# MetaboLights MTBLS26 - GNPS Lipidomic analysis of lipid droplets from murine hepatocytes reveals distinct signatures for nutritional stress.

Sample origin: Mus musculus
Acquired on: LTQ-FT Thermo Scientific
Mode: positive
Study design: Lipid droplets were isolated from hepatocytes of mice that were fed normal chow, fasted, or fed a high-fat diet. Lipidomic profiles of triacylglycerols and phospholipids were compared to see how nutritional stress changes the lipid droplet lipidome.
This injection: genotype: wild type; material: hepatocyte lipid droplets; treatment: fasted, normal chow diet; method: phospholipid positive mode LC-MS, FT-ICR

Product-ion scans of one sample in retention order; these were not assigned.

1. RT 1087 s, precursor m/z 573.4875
135.012;290
149.023;242
159.029;154
161.008;196
163.033;262
173.009;167
175.027;261
219.102;231
237.105;693
245.167;307
263.136;675
311.211;390
313.219;536
317.257;227
319.188;1000
337.225;496
499.337;403
517.483;184

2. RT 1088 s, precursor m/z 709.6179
263.098;88
411.219;582
412.268;851
435.305;285
436.272;396
437.294;256
438.345;327
463.307;378
464.332;575
465.386;87
466.408;163
492.387;126
547.462;223
548.375;1000
575.372;85
576.467;683
692.162;239
692.716;84

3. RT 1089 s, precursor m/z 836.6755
261.271;110
380.405;108
491.548;139
537.253;179
539.138;143
541.088;171
543.487;299
556.441;316
567.416;114
569.476;151
571.503;153
595.431;317
597.548;570
621.462;178
651.554;168
777.398;113
801.731;188
819.480;1000

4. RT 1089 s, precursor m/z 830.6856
337.253;51
515.279;126
531.396;121
533.447;146
557.371;95
559.344;46
571.348;95
573.483;393
574.404;61
575.483;116
599.429;1000
601.377;154
771.060;168
771.574;120
777.269;46
795.595;236
812.696;97
813.412;725

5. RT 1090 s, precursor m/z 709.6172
264.223;79
410.327;77
411.313;571
412.281;1000
435.283;308
436.338;389
437.298;219
438.283;311
463.315;304
464.324;660
466.291;92
492.378;87
547.427;237
548.375;918
575.406;77
576.430;562
674.650;72
692.310;178

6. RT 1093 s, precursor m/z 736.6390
263.150;40
436.303;45
437.354;159
438.371;219
439.338;346
462.286;40
463.349;346
464.358;352
465.295;439
466.408;61
467.399;56
549.433;34
573.438;95
574.447;363
575.436;1000
603.460;73
701.592;161
719.443;702

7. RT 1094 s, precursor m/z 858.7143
293.164;144
309.285;94
311.215;192
337.321;165
515.291;750
539.421;185
541.372;148
563.477;145
565.433;231
567.308;278
593.397;230
595.498;282
619.385;263
621.462;219
645.440;161
801.497;210
825.682;99
843.575;1000

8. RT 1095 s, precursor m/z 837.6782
337.196;116
491.335;168
492.367;138
539.351;120
541.384;112
542.388;112
543.363;118
569.374;151
570.454;138
571.452;111
572.434;116
595.417;311
596.417;265
597.458;253
598.430;170
652.440;159
819.561;570
820.567;1000

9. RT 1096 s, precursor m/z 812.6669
183.971;596
184.948;65
338.357;59
466.353;94
467.437;41
491.410;58
515.282;102
517.244;129
528.314;50
545.489;65
571.428;111
573.645;39
597.368;337
598.424;39
599.391;103
777.609;98
794.476;58
795.513;1000

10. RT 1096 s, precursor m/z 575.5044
134.968;130
147.003;129
149.011;176
161.014;150
163.022;196
175.046;203
177.012;116
189.071;127
237.108;169
239.000;252
245.173;268
263.132;706
265.188;126
301.221;124
313.197;481
319.199;1000
339.183;104
501.465;266

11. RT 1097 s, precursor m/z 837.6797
337.188;85
491.356;105
492.383;128
540.391;115
542.355;90
543.427;78
544.432;122
570.381;113
572.408;119
595.414;136
596.383;303
597.392;131
598.374;212
622.482;98
652.585;134
802.562;107
819.561;192
820.538;1000

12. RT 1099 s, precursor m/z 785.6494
183.945;486
259.018;64
294.075;78
311.343;261
439.327;721
440.311;953
463.369;305
464.336;347
488.359;133
511.383;95
512.388;221
597.584;140
598.360;199
600.586;187
623.542;86
624.534;190
750.617;196
768.467;1000

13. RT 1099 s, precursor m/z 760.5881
183.952;240
261.176;22
461.299;37
463.329;334
465.419;68
489.379;26
571.382;26
573.413;61
599.443;430
725.476;78
742.558;33
743.468;1000

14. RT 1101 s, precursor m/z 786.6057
183.989;1000
311.150;81
312.169;81
439.385;287
440.355;333
463.298;82
464.301;129
489.403;159
491.312;70
512.308;75
571.392;79
597.461;111
598.468;70
599.444;198
624.461;104
751.420;76
768.504;487
769.523;611

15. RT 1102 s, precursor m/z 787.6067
183.952;1000
184.969;141
440.332;21
441.324;40
465.357;25
489.249;49
490.311;48
503.405;25
520.343;24
572.536;31
598.400;51
599.410;40
600.535;72
769.406;111
770.448;424

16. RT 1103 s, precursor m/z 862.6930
309.281;47
335.279;55
337.352;117
491.403;65
517.387;147
541.380;45
543.430;114
565.346;133
567.399;161
569.404;266
593.304;50
595.386;308
597.384;321
621.534;153
622.507;41
623.473;51
827.619;131
845.544;1000

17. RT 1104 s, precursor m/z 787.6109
183.983;1000
185.063;96
439.374;22
440.355;30
465.300;23
489.364;83
490.353;78
491.416;30
492.404;28
517.290;24
572.587;32
597.414;27
598.438;42
599.417;56
600.463;104
752.501;42
769.594;171
770.580;404

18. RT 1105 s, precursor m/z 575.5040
135.017;156
146.965;118
149.017;201
161.012;178
163.033;209
175.007;223
177.038;108
189.012;111
237.079;193
239.045;253
245.148;374
263.159;676
265.153;117
301.181;129
313.206;498
319.217;1000
339.252;115
501.364;242

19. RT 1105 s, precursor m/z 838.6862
337.225;71
492.373;85
541.398;136
543.348;135
545.432;83
569.394;81
570.422;97
571.420;137
572.421;67
573.376;62
595.352;114
596.383;149
597.425;300
598.417;116
599.471;143
803.564;128
820.549;375
821.535;1000

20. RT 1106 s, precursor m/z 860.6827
293.225;73
311.139;197
337.243;150
515.468;709
539.396;135
541.497;173
561.497;96
563.409;118
565.442;113
567.467;183
593.468;104
595.416;347
619.368;154
621.399;103
645.380;149
801.327;111
825.455;187
843.525;1000

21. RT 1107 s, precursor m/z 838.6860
492.374;90
541.407;154
543.315;132
544.306;59
545.440;98
569.352;140
570.425;88
571.429;137
572.422;74
573.402;64
595.397;102
596.401;131
597.426;393
598.483;79
599.495;132
803.565;126
820.518;358
821.606;1000

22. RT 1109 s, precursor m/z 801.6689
184.020;1000
239.093;99
319.221;168
427.368;105
463.310;323
471.430;269
489.558;545
498.774;97
521.484;724
527.386;173
533.645;101
545.396;443
547.826;93
549.529;254
573.431;216
575.571;270
601.478;343
783.637;106

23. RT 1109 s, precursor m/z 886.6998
293.224;135
311.225;251
337.403;229
541.471;1000
565.187;245
567.374;286
589.182;166
591.448;142
593.459;414
601.687;134
619.451;209
621.389;306
645.215;126
646.487;169
647.482;186
786.606;166
851.753;225
869.443;882

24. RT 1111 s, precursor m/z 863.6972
337.229;85
517.419;65
518.327;140
565.488;60
566.289;81
567.233;89
568.376;158
569.512;199
570.451;159
583.378;71
595.376;127
596.362;242
597.465;162
598.421;327
622.513;97
828.631;143
845.551;128
846.580;1000

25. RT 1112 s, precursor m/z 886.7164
283.201;148
311.262;106
539.600;85
541.452;1000
557.541;124
567.467;170
575.505;105
589.456;246
591.410;191
601.454;110
619.307;118
621.346;235
630.512;99
645.482;177
647.462;102
671.392;85
868.455;123
869.623;567

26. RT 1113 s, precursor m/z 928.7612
573.522;158
597.352;152
599.471;186
600.406;128
601.402;208
613.468;114
628.566;109
629.533;366
631.621;209
645.454;207
646.534;136
865.687;135
875.620;173
877.697;548
893.497;232
909.542;147
910.627;1000
911.715;599

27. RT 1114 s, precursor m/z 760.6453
183.967;99
439.343;60
461.266;51
463.302;383
465.304;87
487.261;21
489.347;43
519.437;24
545.362;27
573.455;110
599.461;423
725.431;91
743.467;1000

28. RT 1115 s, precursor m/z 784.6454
183.941;82
227.067;79
283.140;49
293.206;133
311.284;207
313.151;47
439.330;1000
463.437;204
487.437;105
511.428;188
517.121;53
545.537;43
569.306;42
571.359;46
597.451;57
623.440;220
749.504;56
767.499;436

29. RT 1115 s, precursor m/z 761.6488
183.932;140
184.982;22
439.287;30
462.367;24
463.354;154
464.348;221
465.301;25
466.364;50
490.317;29
546.476;23
572.439;22
573.529;21
574.455;80
599.442;91
600.454;339
726.494;76
743.756;37
744.540;1000

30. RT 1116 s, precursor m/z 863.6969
337.237;120
517.363;117
518.375;117
542.322;72
544.367;82
565.414;58
566.390;84
567.422;66
568.298;98
569.333;148
570.323;134
595.335;120
596.456;209
597.480;151
598.437;204
828.494;81
845.518;54
846.600;1000
